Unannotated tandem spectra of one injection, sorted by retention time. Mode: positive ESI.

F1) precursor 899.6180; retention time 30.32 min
131.072 4
147.101 14
148.106 8
149.080 4
203.121 9
203.133 2
291.224 4
316.187 9
367.227 12
498.352 7
882.536 14
882.573 7
882.601 60
882.631 7
899.631 100

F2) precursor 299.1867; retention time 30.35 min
73.045 12
156.888 6
209.029 21
250.978 45
267.016 97
283.032 100
283.049 80
283.061 20
284.152 32
284.172 24

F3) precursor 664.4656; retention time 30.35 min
89.058 4
101.061 4
121.067 4
131.070 22
149.073 7
149.084 27
165.094 7
175.113 7
221.133 14
221.148 8
227.119 8
283.146 13
291.230 59
291.253 10
409.275 8
481.348 37
647.397 24
647.427 100
647.454 47

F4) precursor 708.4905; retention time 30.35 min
75.047 14
89.061 1
101.063 1
131.067 13
149.082 21
165.086 3
165.094 3
221.136 28
227.125 11
247.194 3
247.205 3
271.150 15
271.171 3
291.235 6
327.171 11
327.191 4
335.243 1
335.261 4
347.254 2
397.311 4
399.243 1
453.329 3
525.363 7
525.385 12
669.457 7
691.417 16
691.462 100
691.518 2
708.483 45

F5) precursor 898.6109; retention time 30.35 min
87.043 1
89.060 1
131.066 2
133.085 2
147.100 11
149.082 3
203.130 3
221.147 1
223.123 1
247.206 1
291.225 3
295.176 2
315.173 3
315.186 5
335.257 1
367.233 12
371.192 4
441.304 6
441.328 6
497.356 4
497.373 2
569.383 5
569.428 1
789.523 4
878.799 4
881.530 15
881.587 65
881.648 2
895.727 2
898.607 100

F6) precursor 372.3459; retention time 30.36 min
71.089 3
73.048 36
74.049 11
101.062 2
111.043 5
129.056 5
133.010 4
134.017 4
147.061 3
148.064 5
152.066 4
178.959 7
179.968 4
192.006 5
206.021 2
207.032 3
208.034 8
222.940 7
223.934 11
248.983 8
249.991 17
250.967 26
251.970 49
253.954 5
265.023 9
266.016 20
266.999 51
267.997 100
268.994 2
269.972 3
281.054 9
282.050 16
286.013 3
355.095 7
355.108 3
356.068 67

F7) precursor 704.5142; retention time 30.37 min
133.087 7
270.985 3
687.486 41
704.518 100

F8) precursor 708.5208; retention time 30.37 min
57.036 3
75.045 3
89.063 1
101.061 4
121.067 2
131.072 6
133.085 2
149.079 15
165.089 3
209.123 1
221.138 15
227.124 4
247.208 5
271.148 9
291.237 3
327.186 7
335.258 3
397.289 7
453.301 2
453.327 3
525.336 2
525.388 7
551.337 2
691.463 100

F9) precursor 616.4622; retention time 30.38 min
89.063 4
185.199 5
229.215 18
599.422 49
616.456 100

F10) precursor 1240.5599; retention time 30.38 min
155.068 17
173.078 2
241.092 5
327.160 11
413.178 3
431.188 6
1240.564 100

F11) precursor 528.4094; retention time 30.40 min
89.060 7
133.081 37
177.110 47
185.184 10
221.128 5
311.266 12
371.216 20
511.372 100
528.417 69

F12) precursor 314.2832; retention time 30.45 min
91.058 3
186.127 17
207.031 14
248.982 5
248.994 10
254.868 15
265.006 57
279.235 11
281.030 11
281.045 16
314.283 100

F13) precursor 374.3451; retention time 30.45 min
73.047 21
74.052 8
147.067 7
180.957 20
251.969 19
251.991 19
252.957 22
252.970 20
253.962 86
266.989 38
267.998 30
268.005 15
268.976 10
268.993 35
269.008 13
269.991 31
269.999 72
283.052 20
284.048 24
312.327 32
330.337 5
338.315 17
358.065 100
374.342 96

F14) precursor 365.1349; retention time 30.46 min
56.973 15
140.910 48
259.139 100
270.927 99

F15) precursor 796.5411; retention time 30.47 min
75.048 3
89.060 1
101.059 1
131.070 6
149.083 16
221.139 3
485.337 7
541.344 10
613.417 6
779.463 6
779.499 22
779.549 19
796.537 100

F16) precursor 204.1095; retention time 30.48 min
75.930 13
86.098 21
100.037 7
103.054 4
105.067 15
126.056 8
130.059 17
131.069 19
143.087 4
146.069 4
174.089 12
188.107 100
189.118 41

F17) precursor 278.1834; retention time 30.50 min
57.072 4
57.075 21
144.876 14
163.112 11
219.152 26
219.177 92
236.179 100
278.179 50

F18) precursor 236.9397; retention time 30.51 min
55.938 59
56.968 23
68.967 5
77.036 23
79.055 36
91.056 38
98.976 40
129.076 30
131.095 7
132.908 100
149.905 56
163.035 25
165.073 17
165.904 67
191.017 9

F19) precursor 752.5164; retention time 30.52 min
75.047 8
89.061 1
101.060 7
121.060 1
121.065 4
131.068 6
147.077 2
149.081 20
165.087 10
167.114 2
177.105 2
209.103 1
209.120 3
221.137 21
235.135 3
247.201 8
259.212 2
271.156 1
291.217 4
291.238 8
315.183 15
371.193 1
371.210 2
441.302 1
441.320 6
441.346 3
497.356 14
569.383 1
569.409 3
569.424 11
735.435 5
735.480 82
752.511 100

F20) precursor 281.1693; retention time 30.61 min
57.035 6
70.945 7
140.959 19
149.020 44
150.024 55
151.031 90
170.872 5
180.948 16
190.999 33
199.143 17
203.057 44
205.030 44
239.866 18
248.988 100

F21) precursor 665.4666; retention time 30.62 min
57.034 12
133.085 18
233.197 24
234.189 18
277.212 46
535.316 45
648.428 100

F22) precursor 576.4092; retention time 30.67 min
57.076 2
89.064 5
133.089 7
165.095 5
177.113 14
191.100 3
209.119 12
221.140 3
233.188 12
239.143 2
277.213 24
281.882 3
321.239 3
403.236 1
447.242 12
447.270 13
559.382 100
576.403 90

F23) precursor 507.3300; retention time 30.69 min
175.111 10
224.911 2
271.246 6
365.131 17
507.326 100

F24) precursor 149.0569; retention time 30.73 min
51.026 3
53.011 27
65.041 100
71.928 12
75.025 4
77.044 13
93.033 52
121.030 40

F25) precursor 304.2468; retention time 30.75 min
58.068 20
65.041 10
72.938 2
84.964 5
91.056 100
105.071 4
111.109 1
113.063 16
128.869 8
143.861 10
172.860 32
172.872 10
175.065 7
212.230 33
212.244 16
226.874 7
286.215 6

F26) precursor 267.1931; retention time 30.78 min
56.972 54
91.054 5
98.983 11
149.063 14
156.887 100
184.879 39

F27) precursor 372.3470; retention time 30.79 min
55.055 3
70.068 3
73.048 28
74.049 8
83.086 2
97.096 4
101.059 2
111.051 2
129.055 7
147.064 2
148.067 5
150.039 4
177.169 3
179.960 8
192.978 4
206.017 4
208.038 6
222.937 2
223.933 3
248.991 8
249.990 21
249.999 3
250.965 5
250.975 6
251.968 69
265.011 18
266.021 23
266.992 17
267.006 22
268.001 100
279.981 7
282.049 33
285.014 12
355.116 6
356.054 33
356.070 48

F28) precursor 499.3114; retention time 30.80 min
89.057 23
105.069 100
121.065 14
131.068 2
131.086 2
133.085 14
175.093 7
225.125 21
269.156 17
283.116 12
295.178 9
301.135 6
313.174 16
453.146 4

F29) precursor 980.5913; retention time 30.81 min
105.070 16
131.088 5
133.088 19
147.065 7
175.091 14
219.127 6
223.104 9
225.134 25
269.145 15
355.068 15
373.193 8
373.223 32
859.504 41
934.989 6
963.507 18
963.561 100

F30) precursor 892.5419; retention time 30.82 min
89.062 8
105.068 10
131.068 2
133.081 6
133.093 4
175.092 4
177.115 12
221.134 7
225.129 31
249.127 5
251.119 8
267.139 11
269.161 5
373.225 13
401.237 10
771.453 14
875.475 15
875.509 100
875.557 24

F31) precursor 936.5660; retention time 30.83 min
133.086 2
225.124 10
329.192 4
373.212 3
919.560 24
936.562 100

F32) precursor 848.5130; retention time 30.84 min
89.064 9
105.069 5
133.085 4
177.119 2
225.137 2
251.147 10
373.229 19
831.446 35
831.503 21
848.514 100

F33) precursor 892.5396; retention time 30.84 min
89.060 1
89.067 1
105.072 2
133.084 3
165.087 1
177.112 2
225.125 7
251.141 2
269.157 2
309.186 1
327.182 1
329.182 2
373.211 1
373.225 3
489.274 1
549.323 1
593.339 1
611.346 1
771.442 2
771.455 3
875.512 23
892.545 100

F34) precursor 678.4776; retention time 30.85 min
73.065 6
75.047 3
101.057 2
133.085 8
147.100 31
247.190 1
271.150 6
291.221 1
291.241 25
315.186 5
335.263 3
441.298 4
441.319 11
479.327 2
569.389 8
569.408 2
661.421 19
661.445 53
661.470 24
678.474 100

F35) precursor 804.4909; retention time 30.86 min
89.061 30
105.075 28
121.061 19
133.079 24
147.079 13
177.115 29
209.134 5
225.128 37
251.138 22
353.212 20
373.224 7
683.396 100
683.444 9
787.419 20
787.462 60
787.489 49

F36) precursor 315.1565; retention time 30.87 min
57.081 45
58.069 11
84.958 52
133.083 17
188.897 31
191.995 31
219.177 44
249.980 12
266.016 12
280.239 100
282.043 75
282.060 75

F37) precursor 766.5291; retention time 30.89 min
73.067 5
133.088 11
147.100 46
165.092 2
203.134 8
291.223 13
359.213 11
403.240 8
495.435 13
529.356 21
585.401 7
749.457 37
749.515 100
749.554 16

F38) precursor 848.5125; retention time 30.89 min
89.062 4
105.066 2
133.086 4
177.112 3
179.126 1
221.137 1
225.126 3
225.134 1
251.147 1
253.158 1
265.167 1
269.146 2
299.193 1
313.176 1
373.217 7
727.425 4
727.450 2
727.485 2
831.471 11
831.506 2
845.763 5
848.510 100

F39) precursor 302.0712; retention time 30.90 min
56.967 40
71.087 9
84.961 39
144.995 63
160.995 100
217.051 31
217.066 62
261.048 34

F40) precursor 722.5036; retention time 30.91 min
55.059 1
57.035 1
73.066 1
147.099 17
247.211 6
415.233 3
485.358 10
541.356 9
613.427 3
705.478 52
722.511 100

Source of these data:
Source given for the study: vinegar
MS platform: Agilent 5977B,  TripleTOF5600
Material: commercial vinegar
Data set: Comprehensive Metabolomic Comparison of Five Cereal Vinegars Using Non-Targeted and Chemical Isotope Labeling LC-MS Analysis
